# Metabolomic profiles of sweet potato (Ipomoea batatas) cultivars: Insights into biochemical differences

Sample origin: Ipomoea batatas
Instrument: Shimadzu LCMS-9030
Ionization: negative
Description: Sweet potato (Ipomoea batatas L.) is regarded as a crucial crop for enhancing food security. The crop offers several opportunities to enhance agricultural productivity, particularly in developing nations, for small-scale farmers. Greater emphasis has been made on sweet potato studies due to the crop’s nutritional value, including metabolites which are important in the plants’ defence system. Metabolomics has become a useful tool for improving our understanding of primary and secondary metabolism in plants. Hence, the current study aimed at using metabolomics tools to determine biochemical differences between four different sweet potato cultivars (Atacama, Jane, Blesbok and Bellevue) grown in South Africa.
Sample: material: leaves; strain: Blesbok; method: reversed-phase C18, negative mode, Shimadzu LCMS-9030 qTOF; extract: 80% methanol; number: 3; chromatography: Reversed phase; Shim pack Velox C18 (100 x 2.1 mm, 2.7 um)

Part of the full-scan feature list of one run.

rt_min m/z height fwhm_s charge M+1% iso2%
5.29 567.2779 2.9e3 5 1 30 -
5.30 592.2989 1.0e3 6 - - -
5.30 566.2831 2.6e3 6 - - -
5.30 527.2870 2.2e3 7 - - -
5.30 253.0995 1.2e3 1 - - -
5.31 561.2098 1.7e3 8 - - -
5.31 469.2110 1.7e3 6 - - -
5.31 653.4435 1.6e3 6 1 53 56
5.32 661.2613 9.9e2 3 - - -
5.32 749.4182 9.5e2 6 - - -
5.32 573.3293 1.2e3 9 - - -
5.33 253.1026 1.4e3 6 - - -
5.34 609.2689 1.0e3 7 - - -
5.36 471.2610 2.9e3 6 - - -
5.36 561.2732 1.4e3 8 - - -
5.39 472.2644 9.8e2 5 - - -
5.40 661.2551 1.6e3 8 - - -
5.41 377.1950 3.1e3 6 - - -
5.41 354.2266 1.0e3 5 - - -
5.43 307.1919 2.6e3 5 1 28 -
5.46 479.2642 9.3e2 3 - - -
5.46 451.2345 3.1e3 8 - - -
5.46 448.2434 3.4e3 5 - - -
5.47 470.2233 1.5e3 4 - - -
5.47 452.2382 9.4e2 9 - - -
5.48 471.2336 1.3e3 3 - - -
5.48 311.2183 1.3e3 7 - - -
5.50 479.2436 1.1e3 5 - - -
5.50 360.2761 1.6e3 6 - - -
5.51 450.2587 2.5e3 5 - - -
5.51 112.9853 1.1e3 4 - - -
5.53 387.2870 1.0e3 7 - - -
5.54 325.2023 1.7e3 7 - - -
5.55 472.2641 1.9e3 6 - - -
5.55 631.2775 1.2e3 5 - - -
5.56 429.2501 2.7e3 10 1 27 -
5.57 537.2322 1.0e3 5 - - -
5.60 447.1351 2.7e3 7 - - -
5.60 797.4203 1.4e3 5 1 50 -
5.62 693.3354 1.7e3 5 - - -
5.64 307.1920 1.0e3 5 - - -
5.64 126.9046 2.0e3 107 - - -
5.65 413.2551 9.4e2 10 - - -
5.68 555.2612 9.8e2 9 - - -
5.68 629.2271 1.6e3 5 1 41 -
5.69 233.1549 1.8e3 5 - - -
5.69 311.2231 1.9e3 6 1 25 -
5.69 718.2966 1.0e3 10 - - -
5.69 360.2756 1.4e3 5 - - -
5.70 717.2935 2.0e3 10 - - -
5.73 291.1968 3.6e3 6 1 31 -
5.74 587.2874 3.4e3 7 - - -
5.76 588.2905 1.3e3 6 - - -
5.78 221.1547 1.1e3 7 - - -
5.79 431.2449 2.6e3 6 - - -
5.80 433.2595 1.3e3 5 - - -
5.84 461.2318 2.4e3 11 1 39 -
5.88 531.2824 1.7e3 6 1 34 -
5.91 707.3514 3.0e3 5 - - -
5.91 315.2544 1.4e3 6 - - -
5.91 269.1315 1.3e3 8 - - -
5.91 721.3584 9.9e2 6 - - -
5.92 708.3541 1.2e3 6 - - -
5.92 353.1790 1.1e3 6 - - -
5.95 695.3514 1.5e3 5 1 53 -
6.00 673.2177 1.2e3 4 - - -
6.00 295.2189 2.5e3 6 - - -
6.00 429.1879 2.1e3 6 1 29 -
6.01 393.1381 2.6e3 4 1 31 43
6.02 275.2022 1.2e3 6 - - -
6.02 376.1349 9.0e2 4 - - -
6.02 741.1476 1.8e3 5 - - -
6.04 709.3233 1.1e3 12 - - -
6.06 529.2481 1.1e3 6 - - -
6.07 293.3151 1.3e3 6 - - -
6.07 462.2585 2.2e3 5 - - -
6.07 531.2585 1.0e3 6 - - -
6.07 292.2004 1.3e3 5 - - -
6.07 673.3459 1.2e3 6 - - -
6.08 837.4162 1.0e3 3 - - -
6.09 883.4203 1.3e3 7 1 48 -
6.10 250.1448 2.4e3 5 1 20 -
6.10 627.2114 2.1e3 5 1 55 34
6.11 719.2227 3.3e3 5 1 59 -
6.13 315.2544 1.5e3 5 - - -
6.13 263.1654 1.0e3 4 - - -
6.14 144.9231 9.0e2 19 - - -
6.16 461.2320 1.2e3 6 - - -
6.17 545.2975 2.2e3 3 1 35 -
6.18 547.2693 2.4e3 2 1 40 47
6.20 789.4966 1.7e3 2 - - -
6.20 724.1341 1.0e3 2 - - -
6.20 723.7929 2.9e3 6 - - -
6.20 807.4927 2.4e3 2 - - -
6.21 712.5007 1.3e3 1 - - -
6.21 677.0944 1.1e3 3 - - -
6.21 724.7718 1.0e3 3 - - -
6.21 724.5202 1.0e3 1 - - -
6.21 718.2679 9.5e2 3 - - -
6.21 723.9417 9.0e2 6 - - -
